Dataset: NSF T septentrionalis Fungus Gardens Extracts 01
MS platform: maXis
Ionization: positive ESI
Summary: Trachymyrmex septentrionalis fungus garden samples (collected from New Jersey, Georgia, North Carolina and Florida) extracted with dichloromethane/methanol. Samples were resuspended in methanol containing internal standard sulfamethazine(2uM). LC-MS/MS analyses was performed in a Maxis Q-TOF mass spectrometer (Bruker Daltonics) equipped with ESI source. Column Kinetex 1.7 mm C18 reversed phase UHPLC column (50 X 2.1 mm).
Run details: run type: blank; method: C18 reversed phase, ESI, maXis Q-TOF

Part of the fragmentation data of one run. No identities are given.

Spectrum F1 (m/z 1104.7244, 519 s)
251.075	81
442.394	81
664.612	135
670.886	111
680.654	247
681.671	183
682.632	999
683.642	479
684.651	115
751.240	83
809.947	107
1069.747	79
1072.184	87
1083.617	80

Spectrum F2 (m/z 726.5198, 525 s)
251.194	91
256.993	90
267.269	92
338.201	102
365.241	91
537.487	999
538.486	213
542.385	92
548.272	117
565.520	138
567.968	97
625.539	139
626.513	122
627.524	96

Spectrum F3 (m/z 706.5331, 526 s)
184.076	240
239.235	316
285.009	233
355.062	290
356.069	194
392.306	151
422.201	160
537.485	600
538.488	158
563.514	229
565.521	999
566.513	372
567.531	150
605.558	160

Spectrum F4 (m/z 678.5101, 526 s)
195.109	147
195.172	159
267.191	139
268.262	196
281.128	159
320.313	157
379.335	196
397.334	176
409.297	147
537.490	999
538.482	186
539.491	154
576.516	141
577.516	212

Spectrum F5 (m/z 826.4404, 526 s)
184.074	247
343.282	214
349.188	227
362.348	257
397.358	222
483.378	219
495.330	262
519.433	219
537.506	285
538.256	232
569.328	250
767.491	214
824.439	392
826.449	999

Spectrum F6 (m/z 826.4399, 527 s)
184.064	141
190.075	122
195.009	111
285.218	172
354.314	123
407.201	123
526.487	145
541.392	130
629.469	123
727.405	112
789.416	115
823.463	134
823.495	155
826.437	999

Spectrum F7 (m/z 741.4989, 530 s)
195.003	239
198.973	203
362.344	167
397.387	166
433.301	208
474.390	173
549.486	476
577.525	212
603.541	394
605.553	155
720.515	224
739.451	387
739.492	236
741.496	999

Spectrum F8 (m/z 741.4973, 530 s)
204.042	85
237.164	135
299.259	89
300.262	123
549.492	209
550.484	106
574.442	90
603.532	280
697.481	109
737.896	85
738.630	199
739.463	178
739.646	200
741.497	999

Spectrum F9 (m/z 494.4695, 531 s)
225.232	92
244.133	106
251.104	101
305.018	105
357.139	87
401.204	90
402.281	89
408.000	93
409.386	106
437.494	81
443.453	85
491.351	83
492.454	999
494.472	890

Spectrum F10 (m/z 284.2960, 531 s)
186.108	53
212.101	85
284.294	999

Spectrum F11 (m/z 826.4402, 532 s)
223.078	145
254.130	80
275.122	80
321.151	89
330.291	95
399.953	110
423.380	84
765.456	89
808.646	99
821.548	89
822.656	104
823.483	144
824.480	94
826.443	999

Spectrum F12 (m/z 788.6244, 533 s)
184.073	999
185.077	101
192.005	95
225.089	79
269.066	79
317.074	84
337.320	84
356.141	80
370.344	96
418.200	89
523.476	117
603.523	149
604.556	81
727.483	89

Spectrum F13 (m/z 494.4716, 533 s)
218.159	97
236.148	118
285.240	50
318.955	196
327.124	52
364.286	75
384.289	151
391.184	148
410.434	120
436.195	113
476.484	123
491.430	142
492.452	999
494.469	977

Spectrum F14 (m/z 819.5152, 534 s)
198.978	310
441.154	212
501.268	188
523.485	222
537.478	192
605.511	214
697.443	500
697.538	235
723.442	268
729.951	205
816.466	222
817.455	291
817.562	250
819.508	999

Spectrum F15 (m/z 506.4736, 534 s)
257.134	80
309.131	60
313.271	55
385.221	78
390.982	49
396.332	43
422.365	102
458.473	32
477.352	42
503.449	122
503.540	46
503.916	74
504.457	300
506.474	999

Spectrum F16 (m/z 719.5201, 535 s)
195.004	999
328.083	205
467.239	286
524.505	227
549.482	336
575.515	516
576.518	188
577.519	579
578.518	364
579.360	494
579.521	205
593.374	372
594.361	244
719.512	327

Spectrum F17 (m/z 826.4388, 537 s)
216.118	91
223.076	72
223.154	103
249.092	80
268.947	80
318.023	117
419.371	71
524.483	73
633.520	73
698.414	71
768.574	73
823.477	116
824.492	75
826.439	999

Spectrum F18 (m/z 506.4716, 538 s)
186.013	112
203.143	116
217.199	143
239.228	96
297.134	109
343.339	112
381.258	73
405.367	91
462.318	80
468.345	101
503.456	104
503.672	89
504.451	697
506.469	999

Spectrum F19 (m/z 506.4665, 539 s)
166.073	117
185.015	160
199.110	126
269.003	135
271.206	124
272.030	131
305.090	145
343.138	131
358.933	174
427.412	122
503.374	140
503.439	124
504.456	506
506.472	999

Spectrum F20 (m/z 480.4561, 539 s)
254.046	111
295.225	201
300.095	122
301.172	137
308.207	165
337.285	156
395.190	112
438.243	135
477.407	120
477.429	109
478.101	133
478.422	187
478.461	154
480.459	999

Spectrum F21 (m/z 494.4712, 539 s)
201.123	176
205.013	110
236.149	96
262.085	90
289.127	91
290.139	90
345.224	116
371.802	96
406.071	107
441.441	91
460.428	91
489.327	95
492.456	616
494.471	999

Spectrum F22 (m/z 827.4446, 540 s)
167.996	183
193.155	224
242.847	262
308.944	183
314.156	241
370.219	188
528.305	190
537.480	241
563.460	233
804.586	236
823.484	299
824.492	344
825.623	373
827.446	999

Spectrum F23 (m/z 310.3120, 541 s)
179.065	190
187.124	512
226.222	544
228.232	209
268.277	468
268.310	177
276.875	569
284.289	480
310.309	999

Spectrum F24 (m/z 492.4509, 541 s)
188.113	97
189.134	99
214.969	76
273.268	90
303.064	94
323.032	124
363.178	105
366.854	84
383.171	149
395.394	90
476.252	92
489.379	87
490.440	489
492.452	999

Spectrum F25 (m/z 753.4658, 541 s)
184.071	183
198.987	107
204.095	122
325.280	150
352.095	128
354.151	141
413.234	122
456.989	110
554.383	118
563.503	193
750.627	193
751.415	157
751.649	146
753.458	999

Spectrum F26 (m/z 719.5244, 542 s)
184.085	215
195.001	999
453.222	431
467.231	233
523.465	316
575.500	241
576.497	229
577.509	845
578.531	337
579.357	357
580.358	337
593.377	462
717.448	380
719.531	364

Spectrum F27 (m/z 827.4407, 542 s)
230.097	130
248.120	108
290.140	125
333.132	113
422.200	113
424.186	145
495.185	108
552.177	130
585.902	106
695.560	130
824.493	198
824.613	142
825.507	145
827.436	999

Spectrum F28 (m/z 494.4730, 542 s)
185.043	150
189.131	126
226.109	93
360.373	153
396.369	140
397.362	113
410.437	97
411.383	110
414.408	169
477.825	100
491.433	182
492.405	164
492.455	999
494.475	814

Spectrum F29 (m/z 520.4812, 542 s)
209.136	180
244.204	153
258.904	158
286.217	136
338.334	153
352.386	166
354.309	156
394.310	142
400.314	168
435.133	156
437.376	195
441.806	144
518.472	999
520.483	998

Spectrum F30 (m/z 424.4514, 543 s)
185.079	43
246.065	27
327.897	20
336.130	25
363.309	24
366.347	59
421.454	37
422.383	49
424.451	999

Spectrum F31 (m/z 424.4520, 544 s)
185.009	56
219.032	76
225.090	44
227.179	42
237.120	72
282.187	43
292.087	47
294.700	24
335.159	85
338.342	86
344.197	86
422.289	58
422.373	49
424.454	999

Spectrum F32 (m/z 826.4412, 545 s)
246.086	106
278.136	86
303.155	113
322.128	158
345.261	89
391.283	270
477.242	98
537.484	86
538.505	86
572.410	87
822.491	104
823.491	197
824.494	191
826.448	999

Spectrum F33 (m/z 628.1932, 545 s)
223.063	380
225.044	341
267.002	156
281.049	145
285.007	516
286.007	163
299.063	431
300.064	378
355.070	999
356.064	242
357.078	174
359.032	452
360.030	197
373.076	142

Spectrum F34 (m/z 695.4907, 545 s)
269.259	222
331.338	144
353.135	135
394.387	137
411.438	133
523.477	512
524.487	306
551.506	999
552.501	445
553.518	238
599.505	163
676.609	142
693.452	148
693.613	185

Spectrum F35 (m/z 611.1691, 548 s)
223.060	195
225.044	431
266.997	413
281.051	203
285.011	477
286.014	245
299.059	299
355.069	999
356.081	143
357.064	293
359.030	610
360.027	146
371.104	262
609.343	667

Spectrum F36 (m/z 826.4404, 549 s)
260.129	56
279.145	84
381.220	56
480.330	76
523.477	52
525.033	57
575.422	65
575.501	74
746.660	52
823.026	77
823.672	80
824.465	88
824.678	51
826.440	999

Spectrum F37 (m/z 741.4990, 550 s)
182.121	67
195.000	165
279.264	62
309.270	74
352.282	68
402.302	63
549.483	67
580.375	77
601.545	84
603.533	290
604.547	63
719.500	65
738.566	69
741.500	999

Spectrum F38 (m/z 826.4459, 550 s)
223.078	46
246.073	39
253.107	40
259.258	44
278.138	108
371.230	56
391.125	47
432.147	60
489.262	53
538.502	75
547.308	41
554.002	53
824.507	80
826.439	999

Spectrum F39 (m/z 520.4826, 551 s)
218.158	142
303.173	154
313.118	144
323.878	126
354.324	167
356.349	160
359.056	126
408.118	112
467.457	149
517.438	189
517.460	180
518.404	155
518.477	999
520.486	916

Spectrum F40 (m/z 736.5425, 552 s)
184.076	194
299.260	167
309.277	228
363.346	150
453.219	212
549.491	400
556.516	144
579.353	481
580.361	167
593.379	357
594.375	201
719.509	999
720.522	925
721.517	147

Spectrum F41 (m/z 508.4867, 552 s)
180.082	98
247.069	102
318.780	67
322.217	162
350.183	73
409.321	59
425.386	70
426.843	145
428.419	58
457.465	65
505.352	107
505.455	218
506.468	999
508.488	796

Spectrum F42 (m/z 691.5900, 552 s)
239.241	137
240.243	162
282.274	150
378.330	168
390.389	155
392.390	273
397.377	149
551.499	999
552.505	524
575.496	150
633.130	169
677.472	171
688.551	157
689.546	193

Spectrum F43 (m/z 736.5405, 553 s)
195.003	188
327.076	169
453.223	107
467.227	134
549.495	123
563.506	138
579.361	245
580.357	173
593.379	238
593.546	134
594.372	118
719.523	999
720.523	438
721.514	205

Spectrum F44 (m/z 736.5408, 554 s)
239.054	185
453.222	194
474.380	201
500.393	140
549.488	281
563.497	230
579.363	267
593.375	406
594.383	192
595.394	140
719.521	999
720.525	319
721.516	162
734.569	172

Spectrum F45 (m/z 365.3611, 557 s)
177.162	285
180.088	207
191.181	416
210.187	247
212.200	196
231.203	151
247.237	343
252.225	180
265.260	147
277.114	158
282.281	999
283.276	158
285.311	191
365.360	490

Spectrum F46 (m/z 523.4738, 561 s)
167.997	169
175.109	117
187.100	206
229.204	138
245.116	125
325.784	146
354.311	274
403.835	117
438.234	107
453.538	123
471.477	110
506.505	151
520.485	303
521.488	999

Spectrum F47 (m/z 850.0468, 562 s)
246.086	149
256.955	79
283.109	79
299.257	82
309.300	76
343.232	79
357.073	76
488.149	75
807.998	999
809.004	276
846.595	88
846.668	89
847.602	94
848.480	83

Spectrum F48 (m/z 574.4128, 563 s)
240.991	96
263.245	77
266.179	71
291.228	75
308.294	999
309.296	152
368.384	119
372.317	71
437.292	80
475.311	73
504.525	91
571.397	95
571.487	145
572.506	208

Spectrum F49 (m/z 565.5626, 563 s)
185.136	102
237.083	194
281.266	112
281.290	99
282.280	999
283.283	169
308.300	309
309.300	99
309.328	237
310.311	659
311.311	265
355.069	229
363.717	97
563.546	154

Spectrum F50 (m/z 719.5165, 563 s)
195.002	830
327.078	262
453.222	527
454.218	208
467.231	300
575.503	266
577.510	344
578.516	232
579.363	349
580.360	250
593.368	425
594.378	279
603.529	419
719.518	999

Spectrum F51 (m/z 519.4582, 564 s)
177.093	178
223.062	181
227.873	179
233.107	156
284.209	158
299.059	402
299.098	160
309.238	149
355.321	198
399.405	158
458.260	167
516.452	513
517.451	915
519.460	999

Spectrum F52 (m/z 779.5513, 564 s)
173.163	112
255.207	131
355.074	128
453.219	167
593.374	257
594.373	110
603.536	267
604.536	196
605.549	302
613.479	137
617.593	122
719.515	999
720.518	383
721.516	116

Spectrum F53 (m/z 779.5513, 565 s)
173.133	306
251.244	155
255.211	187
355.071	163
579.361	387
580.357	232
593.370	356
594.383	155
603.538	378
604.543	186
605.536	303
693.984	186
719.525	999
720.530	470

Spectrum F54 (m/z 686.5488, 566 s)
197.185	101
221.141	106
235.122	109
257.223	130
259.239	138
368.216	96
384.324	999
385.323	231
422.262	105
481.382	98
575.496	95
585.472	176
651.570	94
684.558	107

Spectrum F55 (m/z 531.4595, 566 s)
189.164	161
243.024	205
245.227	234
270.314	217
284.263	186
293.193	176
294.036	207
315.920	215
365.318	168
423.454	163
528.443	269
528.532	246
529.454	935
531.459	999

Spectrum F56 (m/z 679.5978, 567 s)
173.136	446
310.313	285
333.320	268
364.352	999
365.359	329
378.301	439
379.330	553
397.345	359
398.351	653
399.358	270
537.486	897
538.491	927
551.323	301
677.467	544

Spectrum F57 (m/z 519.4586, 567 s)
193.205	161
221.228	147
251.044	127
257.228	122
273.058	177
273.253	155
287.273	127
303.179	127
362.189	134
391.816	148
503.422	186
516.453	184
517.449	470
519.461	999

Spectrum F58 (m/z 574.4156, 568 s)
182.160	123
226.214	162
251.058	104
252.235	104
308.296	999
309.303	207
326.053	94
333.027	97
532.464	104
539.552	102
558.544	100
570.515	112
572.501	129
572.569	94

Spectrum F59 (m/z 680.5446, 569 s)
173.131	230
254.247	212
308.295	197
364.357	999
365.354	434
379.334	313
380.312	324
398.343	291
399.349	267
453.214	219
537.490	622
538.486	359
678.442	308
678.500	237

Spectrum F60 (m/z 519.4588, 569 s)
194.112	141
201.161	214
244.063	139
247.249	139
261.258	120
329.320	117
347.096	115
355.320	236
361.174	112
397.186	115
435.459	146
516.462	159
517.448	999
517.546	105

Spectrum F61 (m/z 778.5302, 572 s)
173.135	390
185.133	127
255.210	320
256.216	185
279.221	143
453.215	172
579.370	185
593.374	331
594.376	208
603.526	325
604.553	250
719.516	999
720.520	397
775.597	134

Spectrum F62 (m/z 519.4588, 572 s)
179.175	124
243.120	115
247.227	127
273.253	171
275.276	139
279.019	122
291.113	113
314.334	94
471.480	110
516.422	148
516.457	185
516.528	120
517.446	750
519.465	999

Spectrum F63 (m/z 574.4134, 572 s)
189.082	99
195.128	110
221.127	89
221.230	110
255.215	85
308.292	999
309.297	188
310.310	215
366.053	86
525.528	105
543.475	92
566.965	107
571.486	139
572.525	361

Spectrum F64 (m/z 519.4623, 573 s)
177.166	113
187.111	94
251.047	106
261.251	108
263.178	91
273.228	94
296.960	89
345.357	97
357.347	150
438.216	97
446.414	104
467.460	91
517.453	550
519.464	999

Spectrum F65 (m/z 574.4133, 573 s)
185.169	104
198.187	153
226.228	142
308.295	999
309.292	419
310.310	175
311.245	104
350.195	96
505.441	98
531.465	108
542.429	101
571.487	101
572.518	386
574.422	230

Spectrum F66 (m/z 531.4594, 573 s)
219.207	174
233.226	86
247.244	143
278.250	141
361.344	85
435.198	94
493.892	111
495.059	93
528.456	133
528.532	157
529.269	104
529.443	396
529.503	193
531.457	999

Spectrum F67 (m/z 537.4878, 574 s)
242.122	143
260.248	140
281.306	176
282.281	999
283.283	329
301.295	148
356.685	153
534.459	232
534.503	802
535.309	140
535.393	160
535.505	637
535.558	201
537.492	575

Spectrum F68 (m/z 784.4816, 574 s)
174.138	88
184.073	306
185.131	85
194.998	154
212.214	75
285.243	71
302.251	83
308.290	79
720.524	83
721.510	87
722.529	136
741.500	84
781.694	126
784.475	999

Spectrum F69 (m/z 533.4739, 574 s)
179.105	105
189.160	98
215.182	105
248.246	104
254.145	93
273.148	96
283.204	101
328.313	95
342.262	115
367.196	95
530.466	381
530.552	140
531.456	720
533.476	999

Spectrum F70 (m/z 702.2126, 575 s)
223.064	315
225.044	217
285.010	178
299.062	438
300.062	164
341.016	173
355.070	999
356.071	386
357.066	187
359.029	387
360.031	177
361.028	112
371.100	144
429.091	139

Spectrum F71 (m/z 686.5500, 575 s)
223.062	92
225.040	84
259.241	175
260.245	175
285.009	288
341.022	146
355.069	330
356.070	175
359.030	329
360.030	182
361.022	125
384.326	999
385.331	290
684.587	123

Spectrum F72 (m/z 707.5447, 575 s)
223.063	230
224.064	258
225.058	331
299.062	503
301.057	373
343.204	393
355.067	553
356.070	418
357.065	999
358.069	378
359.028	405
360.030	439
361.025	565
565.521	524

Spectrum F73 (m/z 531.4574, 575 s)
261.177	107
261.260	89
272.240	105
307.151	105
331.340	137
344.347	99
364.052	87
366.322	105
427.424	99
479.460	185
481.464	111
483.490	137
529.445	486
531.461	999

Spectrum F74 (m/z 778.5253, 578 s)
173.132	478
174.137	125
185.133	163
255.209	495
308.294	128
579.356	261
593.378	312
603.531	280
604.533	130
605.541	169
693.989	194
719.518	999
720.512	323
721.520	176

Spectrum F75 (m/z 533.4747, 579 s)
176.144	92
189.132	95
227.128	108
241.271	100
257.187	98
357.354	100
481.495	99
482.478	107
530.448	293
530.473	348
530.527	149
531.409	103
531.463	690
533.477	999

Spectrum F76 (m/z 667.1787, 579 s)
177.124	328
219.176	999
220.174	418
225.043	343
245.104	296
280.256	224
281.051	312
299.058	319
341.022	482
343.214	242
359.028	723
362.339	368
369.318	328
664.612	269

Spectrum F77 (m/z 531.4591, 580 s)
169.999	91
191.176	88
203.174	126
205.101	86
215.045	85
223.148	86
280.259	111
287.271	109
364.293	123
448.157	98
465.439	82
528.536	126
529.450	712
531.460	999

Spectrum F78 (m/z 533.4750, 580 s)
177.175	123
207.216	84
213.159	88
269.191	89
282.281	134
290.202	91
309.243	80
424.443	91
452.491	81
483.495	239
518.462	130
530.476	250
531.454	904
533.477	999

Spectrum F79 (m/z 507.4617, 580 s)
200.106	225
229.169	197
233.113	213
256.078	195
263.053	230
291.304	279
327.266	228
329.320	277
337.301	243
381.237	210
426.797	272
504.420	522
504.452	336
505.453	999

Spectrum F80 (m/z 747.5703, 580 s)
225.087	92
227.181	83
366.367	96
448.226	98
577.512	106
591.540	87
603.534	166
604.534	91
605.535	122
635.449	125
744.647	134
745.562	461
745.664	98
747.576	999

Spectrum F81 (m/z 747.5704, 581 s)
210.028	107
241.075	101
358.308	115
575.497	158
576.514	92
578.483	105
603.541	163
604.534	108
605.543	141
635.433	109
636.456	110
744.642	303
745.556	288
747.571	999

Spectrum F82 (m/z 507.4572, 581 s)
184.124	186
224.144	178
227.195	170
228.206	227
232.222	152
249.141	203
272.171	166
312.167	186
336.803	160
347.365	164
359.368	148
504.450	642
505.455	379
507.461	999

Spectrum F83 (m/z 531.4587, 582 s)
177.160	113
186.143	108
189.072	112
189.166	192
191.091	117
219.212	108
270.313	108
452.481	108
480.465	123
513.456	119
528.449	130
528.531	207
529.444	440
531.456	999

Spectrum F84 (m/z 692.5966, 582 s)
301.212	165
327.291	177
362.344	134
390.375	164
391.373	175
392.388	999
393.386	405
523.477	137
551.503	398
552.503	201
575.509	125
677.473	169
689.570	104
690.596	188

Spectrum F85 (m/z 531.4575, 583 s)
167.996	56
223.147	53
272.230	66
309.246	54
333.351	63
343.339	61
390.309	65
481.473	85
483.429	72
528.446	68
528.543	71
529.445	304
529.547	61
531.460	999

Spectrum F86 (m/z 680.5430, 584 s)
173.135	328
364.358	999
365.352	289
366.365	113
379.330	193
398.344	608
399.336	156
453.213	173
495.257	116
537.497	230
538.502	131
552.321	119
565.334	109
566.357	111

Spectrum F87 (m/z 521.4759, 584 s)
219.209	142
221.123	73
245.215	78
303.041	80
344.964	95
347.108	74
377.187	77
387.390	70
445.429	71
464.508	83
503.471	89
518.472	458
519.461	999
521.479	642

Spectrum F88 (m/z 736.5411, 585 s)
327.080	99
362.334	100
363.342	66
453.214	76
549.505	90
579.356	255
593.379	440
594.377	98
677.475	199
678.469	228
719.518	999
720.526	280
721.520	210
733.537	81

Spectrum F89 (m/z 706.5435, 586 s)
265.158	455
343.204	884
344.208	264
355.071	212
356.069	341
357.068	320
358.054	172
364.356	222
537.495	158
538.489	215
563.500	389
565.520	999
566.520	700
704.569	216

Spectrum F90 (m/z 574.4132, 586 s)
212.197	84
221.232	54
245.223	42
280.265	42
296.295	49
308.296	999
309.298	183
310.304	78
540.370	45
571.483	165
572.402	44
572.469	60
572.518	130
574.417	66

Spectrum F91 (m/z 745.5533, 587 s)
195.001	304
241.070	415
259.080	266
469.344	202
575.504	202
603.533	741
603.584	245
604.545	293
700.516	230
741.494	293
741.539	221
742.497	999
743.501	469
745.553	415
